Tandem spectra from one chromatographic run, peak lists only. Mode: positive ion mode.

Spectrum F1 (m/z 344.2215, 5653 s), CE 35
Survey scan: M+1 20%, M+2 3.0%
314.248  1.00
222.126  0.80
241.032  0.61
135.055  0.36
211.056  0.21
259.007  0.18
209.091  0.10
229.173  0.09
111.934  0.07
98.072  0.06
185.040  0.05
172.906  0.05
199.144  0.04
177.211  0.04
329.358  0.04
183.100  0.04
243.285  0.04
225.109  0.04
161.007  0.03
106.934  0.03

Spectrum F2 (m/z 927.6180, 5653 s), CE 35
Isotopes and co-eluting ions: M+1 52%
464.440  1.00
446.454  0.27
909.182  0.20
712.749  0.11
802.382  0.06
910.037  0.06
839.891  0.05
866.269  0.04
896.479  0.04
851.711  0.03
587.247  0.03
753.408  0.03
591.043  0.02

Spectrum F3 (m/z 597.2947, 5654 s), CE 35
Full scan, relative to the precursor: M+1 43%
512.276  1.00
286.231  0.94
312.183  0.19
201.031  0.12
484.284  0.10
227.135  0.07
449.250  0.06
251.186  0.03
399.213  0.03
427.270  0.02

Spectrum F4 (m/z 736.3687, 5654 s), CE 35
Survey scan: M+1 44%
624.237  1.00
543.296  0.25
623.046  0.17
624.869  0.04
515.436  0.03
312.073  0.02

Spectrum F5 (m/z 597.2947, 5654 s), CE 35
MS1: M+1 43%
514.303  1.00
513.296  0.33
286.161  0.19
287.147  0.19
486.306  0.16
512.506  0.08
392.294  0.06
312.253  0.06
366.315  0.05
313.099  0.05
485.258  0.04
429.236  0.04
496.303  0.04
201.115  0.03
288.294  0.03
401.296  0.03
227.086  0.03
450.145  0.02

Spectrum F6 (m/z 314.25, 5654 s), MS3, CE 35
228.983  1.00
211.197  0.67
154.186  0.50
168.939  0.35
295.906  0.09
182.367  0.04

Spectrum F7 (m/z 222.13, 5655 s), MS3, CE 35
85.971  1.00
111.899  0.54
84.021  0.19
153.730  0.15
180.305  0.08

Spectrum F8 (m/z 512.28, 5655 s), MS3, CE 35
427.226  1.00
484.404  0.60
399.319  0.24
255.134  0.23
345.204  0.09
383.369  0.09
494.351  0.09
390.174  0.08
336.449  0.08
364.418  0.08
409.286  0.06
338.205  0.06
381.198  0.06
192.007  0.05
397.207  0.04
401.278  0.04
379.563  0.03
305.289  0.03
223.224  0.02
319.210  0.02
429.073  0.02
369.191  0.02

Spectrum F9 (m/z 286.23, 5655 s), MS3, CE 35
201.068  1.00
134.999  0.09

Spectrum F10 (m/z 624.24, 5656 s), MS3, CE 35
539.398  1.00
538.712  0.78
454.276  0.22
426.230  0.17
312.001  0.15
253.875  0.13
313.178  0.12
501.330  0.10
365.157  0.10
511.181  0.10
409.327  0.09
338.293  0.08
541.328  0.07
510.287  0.06
417.205  0.06
476.265  0.06
307.058  0.06
227.987  0.06
502.657  0.06
260.038  0.05
279.344  0.05
456.155  0.05
302.876  0.04
389.663  0.04
357.244  0.04
364.293  0.04
388.409  0.04
234.243  0.04
521.140  0.03
383.359  0.03
209.868  0.03
453.249  0.03
391.345  0.03
408.276  0.03
495.371  0.03

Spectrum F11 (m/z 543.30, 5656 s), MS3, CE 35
231.833  1.00
421.576  0.97
243.057  0.42

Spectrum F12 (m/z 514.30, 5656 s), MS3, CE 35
486.293  1.00
429.269  0.57
401.329  0.33
496.389  0.28
392.359  0.10
373.279  0.07
310.262  0.06
251.228  0.06
314.215  0.05
253.401  0.04
338.289  0.04
317.093  0.04
393.236  0.04
364.484  0.03
390.501  0.03
383.428  0.02
279.366  0.02
348.377  0.02
385.103  0.02

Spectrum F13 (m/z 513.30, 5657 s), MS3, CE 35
485.328  1.00
428.377  0.57
429.533  0.28
495.403  0.24
471.567  0.21
486.257  0.21
399.401  0.19
400.179  0.19
311.288  0.16
427.421  0.16
392.534  0.15
256.130  0.13
255.139  0.13
225.369  0.09
410.411  0.07
327.197  0.07
365.347  0.07
496.568  0.06
401.279  0.06
383.299  0.06
337.635  0.05
363.073  0.05
192.127  0.05
402.343  0.05
385.312  0.05
352.316  0.04
338.279  0.04
319.679  0.04
357.244  0.04
346.021  0.04
368.300  0.04
289.089  0.04
380.181  0.03
306.120  0.03
411.200  0.03
222.039  0.03

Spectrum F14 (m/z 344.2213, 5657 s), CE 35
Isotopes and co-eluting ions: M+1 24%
314.247  1.00
222.103  0.74
241.151  0.50
135.007  0.40
259.167  0.31
229.180  0.17
211.103  0.16
175.085  0.12
154.125  0.09
167.987  0.07
176.970  0.07
326.266  0.07
162.960  0.07
161.064  0.06
182.147  0.06
325.251  0.05
200.977  0.05
145.154  0.05
98.051  0.05
227.188  0.04
111.944  0.04
158.944  0.04
172.915  0.03
185.177  0.03
196.193  0.03
217.093  0.02
187.215  0.02
257.196  0.02

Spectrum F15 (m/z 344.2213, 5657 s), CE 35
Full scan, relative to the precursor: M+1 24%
223.177  1.00
315.297  0.97
222.247  0.85
314.192  0.57
241.214  0.50
259.136  0.39
242.140  0.35
135.008  0.31
327.076  0.25
260.167  0.23
211.024  0.21
135.979  0.19
201.146  0.18
168.122  0.15
230.194  0.14
229.141  0.13
173.065  0.07
98.056  0.07
178.058  0.07
154.006  0.07
309.303  0.06
217.082  0.05
158.986  0.05
177.012  0.05
174.905  0.05
144.866  0.04
168.982  0.04
112.074  0.04
161.924  0.04
174.078  0.04
269.157  0.03
160.993  0.03
188.104  0.03
166.987  0.03
228.191  0.03
296.341  0.02

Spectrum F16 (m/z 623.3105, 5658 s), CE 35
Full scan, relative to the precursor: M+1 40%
538.312  1.00
539.255  0.48
510.275  0.15
565.261  0.13
312.253  0.11
453.158  0.10
589.262  0.07
511.356  0.06
552.380  0.05
501.416  0.04
286.185  0.04
566.251  0.03
454.268  0.03
313.265  0.03
227.071  0.03
425.186  0.03
520.498  0.03
416.380  0.02
502.421  0.02

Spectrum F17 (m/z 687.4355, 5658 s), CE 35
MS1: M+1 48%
344.275  1.00

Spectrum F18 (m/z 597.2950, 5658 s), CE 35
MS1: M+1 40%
512.313  1.00
286.183  0.24
312.176  0.07
449.289  0.05
484.331  0.04
200.981  0.03
227.015  0.02
251.257  0.02

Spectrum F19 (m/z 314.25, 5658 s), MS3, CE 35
229.321  1.00
210.835  0.49
187.200  0.23
182.005  0.17
183.101  0.11
201.033  0.09

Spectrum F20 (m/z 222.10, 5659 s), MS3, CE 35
111.945  1.00
86.031  0.36
154.247  0.18
136.862  0.08

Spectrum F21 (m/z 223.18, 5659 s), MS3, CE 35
85.987  1.00
111.961  0.71
126.939  0.42
154.959  0.36
113.142  0.30
195.209  0.25
82.987  0.15
84.126  0.15

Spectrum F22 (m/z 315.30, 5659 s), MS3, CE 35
212.274  1.00
155.083  0.61
229.136  0.34
230.272  0.23
169.117  0.18
146.078  0.11
297.373  0.10
153.904  0.10
183.267  0.08
286.938  0.07
167.990  0.05

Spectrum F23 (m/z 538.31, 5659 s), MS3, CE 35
510.361  1.00
453.172  0.91
425.357  0.21
416.160  0.16
520.181  0.14
305.217  0.13
454.280  0.10
265.122  0.10
411.287  0.09
397.252  0.08
331.207  0.07
511.451  0.07
390.364  0.06
279.035  0.05
378.087  0.05
412.167  0.04
225.071  0.04
435.313  0.04
303.341  0.04
333.427  0.04
384.433  0.04
407.266  0.04
496.058  0.04
399.168  0.04
273.341  0.04
521.344  0.04
455.342  0.03
360.097  0.03
251.291  0.03
423.142  0.03
247.317  0.03
388.307  0.03
306.336  0.03
341.318  0.03
288.171  0.02
364.345  0.02

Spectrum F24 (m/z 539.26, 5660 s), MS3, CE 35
511.363  1.00
454.338  0.83
453.135  0.74
426.224  0.39
510.345  0.34
425.249  0.29
416.336  0.22
521.374  0.20
417.294  0.19
520.305  0.13
390.195  0.12
306.268  0.10
410.477  0.10
424.054  0.09
364.376  0.08
398.401  0.08
293.121  0.08
305.164  0.08
174.983  0.07
412.339  0.07
331.158  0.05
399.235  0.05
226.866  0.05
444.303  0.05
436.375  0.05
495.964  0.04
378.956  0.04
438.150  0.04
229.109  0.04
456.055  0.04
346.337  0.04
361.861  0.04
389.271  0.04
407.411  0.04
265.118  0.04
266.059  0.04

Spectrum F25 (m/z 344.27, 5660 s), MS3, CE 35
314.274  1.00
222.243  0.87
135.004  0.62
241.129  0.57
211.211  0.44
259.220  0.31
220.028  0.27
175.214  0.21
215.478  0.12
326.252  0.11
230.969  0.09
97.854  0.09
159.005  0.08
145.097  0.08
201.401  0.07
112.114  0.06
116.880  0.04
193.218  0.04
229.303  0.03
168.118  0.03
327.398  0.02
177.164  0.02

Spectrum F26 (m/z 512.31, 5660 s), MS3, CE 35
427.156  1.00
484.327  0.40
255.140  0.28
399.297  0.20
336.149  0.13
494.438  0.09
381.210  0.08
345.186  0.05
191.982  0.05
319.116  0.04
371.231  0.03
385.137  0.03
338.189  0.03
390.310  0.03
364.381  0.03
277.240  0.03
362.304  0.03
310.172  0.02
352.108  0.02
429.064  0.02
279.167  0.02

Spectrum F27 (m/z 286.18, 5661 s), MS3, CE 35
200.968  1.00

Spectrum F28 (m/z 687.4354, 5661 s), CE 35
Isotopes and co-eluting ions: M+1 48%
344.300  1.00

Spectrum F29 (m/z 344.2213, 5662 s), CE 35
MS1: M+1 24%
315.255  1.00
223.203  0.96
222.275  0.66
314.352  0.62
242.112  0.54
134.970  0.51
241.266  0.49
259.201  0.40
135.944  0.30
260.210  0.27
212.063  0.21
230.249  0.18
309.308  0.18
326.809  0.15
144.817  0.13
211.118  0.12
175.059  0.11
229.122  0.09
143.967  0.09
154.131  0.08
112.112  0.07
224.022  0.06
209.011  0.06
176.145  0.06
202.079  0.05
163.151  0.04
244.181  0.04
215.186  0.04
182.081  0.04
227.228  0.04
245.115  0.03
164.113  0.03
226.172  0.03
147.166  0.03
217.907  0.03
210.060  0.02

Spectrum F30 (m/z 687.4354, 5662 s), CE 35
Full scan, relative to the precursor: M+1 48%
344.259  1.00
345.339  0.66
669.737  0.04
602.642  0.03
242.106  0.03
660.426  0.03
670.645  0.03
554.871  0.03
642.137  0.02
381.398  0.02

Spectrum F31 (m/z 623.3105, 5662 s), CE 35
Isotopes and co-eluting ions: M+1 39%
538.286  1.00
539.280  0.55
510.317  0.16
565.210  0.13
312.138  0.12
552.270  0.08
453.216  0.07
511.401  0.07
589.345  0.06
313.211  0.05
547.249  0.05
390.286  0.04
566.259  0.04
520.395  0.03
227.106  0.03
501.475  0.02
476.360  0.02
475.271  0.02

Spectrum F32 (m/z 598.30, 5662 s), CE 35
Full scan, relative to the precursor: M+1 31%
512.221  1.00
513.253  0.36
286.178  0.09
449.280  0.07
251.172  0.03
484.326  0.03
450.438  0.02

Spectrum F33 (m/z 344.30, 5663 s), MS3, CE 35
314.238  1.00
222.137  0.82
135.157  0.40
259.015  0.30
228.960  0.20
241.154  0.16
199.329  0.10
224.979  0.09
210.983  0.06
101.228  0.06
175.319  0.06
214.832  0.06
326.202  0.05
307.148  0.04
143.184  0.03
180.060  0.03
184.775  0.03

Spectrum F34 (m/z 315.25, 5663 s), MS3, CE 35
230.352  1.00
212.008  0.78
201.884  0.48
145.527  0.24
162.941  0.23
228.978  0.21
211.146  0.20
169.322  0.15
201.171  0.10
184.410  0.09
183.055  0.07
75.573  0.06
273.968  0.05

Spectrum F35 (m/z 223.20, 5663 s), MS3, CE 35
111.990  1.00
85.829  0.55
95.111  0.26

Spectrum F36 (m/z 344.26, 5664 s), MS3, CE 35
222.220  1.00
314.277  0.30
173.024  0.25

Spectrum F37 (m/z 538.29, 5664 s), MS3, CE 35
510.310  1.00
453.251  0.65
425.305  0.24
520.323  0.14
390.170  0.13
416.309  0.11
435.205  0.08
305.277  0.08
407.190  0.06
330.927  0.06
227.245  0.05
362.175  0.05
411.341  0.04
454.482  0.04
293.222  0.04
494.154  0.04
364.272  0.04
409.332  0.03
303.076  0.03
388.258  0.03
417.152  0.03
235.157  0.03
455.356  0.02
267.221  0.02
336.265  0.02
263.059  0.02

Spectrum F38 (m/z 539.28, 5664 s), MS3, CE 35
511.445  1.00
454.351  0.42
426.325  0.36
453.409  0.17
417.445  0.16
510.225  0.10
425.198  0.09
412.239  0.08
408.104  0.07
350.209  0.07
521.449  0.06
379.215  0.06
285.432  0.06
416.271  0.06
424.315  0.06
435.180  0.06
436.040  0.05
520.708  0.05
423.664  0.05
331.405  0.05
456.365  0.05
389.343  0.04
410.175  0.04
255.042  0.04
184.172  0.04
402.344  0.04
305.013  0.03
428.156  0.03
225.021  0.03
349.058  0.03
391.222  0.03
418.740  0.03
307.108  0.03
495.406  0.02
394.260  0.02
365.239  0.02

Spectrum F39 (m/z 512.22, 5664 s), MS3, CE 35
427.269  1.00
484.228  0.61
399.197  0.37
255.178  0.20
381.228  0.20
345.149  0.19
494.348  0.16
310.199  0.15
319.261  0.13
336.276  0.09
364.296  0.09
352.285  0.06
192.078  0.06
225.216  0.05
401.378  0.04
390.289  0.04
338.307  0.04
279.102  0.03
305.113  0.03
317.194  0.03
372.359  0.03
470.307  0.03
362.483  0.03
409.226  0.03
289.002  0.02
429.309  0.02
197.017  0.02
284.232  0.02
161.224  0.02
428.245  0.02
286.261  0.02
445.362  0.02

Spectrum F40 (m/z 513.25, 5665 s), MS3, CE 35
428.220  1.00
485.373  0.45
400.143  0.20
427.217  0.16
256.221  0.15
255.211  0.11
391.116  0.08
210.150  0.07
345.734  0.07
495.150  0.07
399.537  0.06
483.337  0.06
319.110  0.06
192.991  0.05
470.900  0.04
191.990  0.04
382.272  0.03
337.219  0.03
363.336  0.03
320.137  0.03
338.309  0.03
384.165  0.03
353.240  0.03
398.002  0.02
330.133  0.02
390.178  0.02
311.259  0.02
295.091  0.02

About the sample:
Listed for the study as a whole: food metagenome, blank sample
Mass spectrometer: LTQ-FT (Thermo Fisher Scientific)
Sample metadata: food: Pork sausage Vienna; organism: food metagenome
Title: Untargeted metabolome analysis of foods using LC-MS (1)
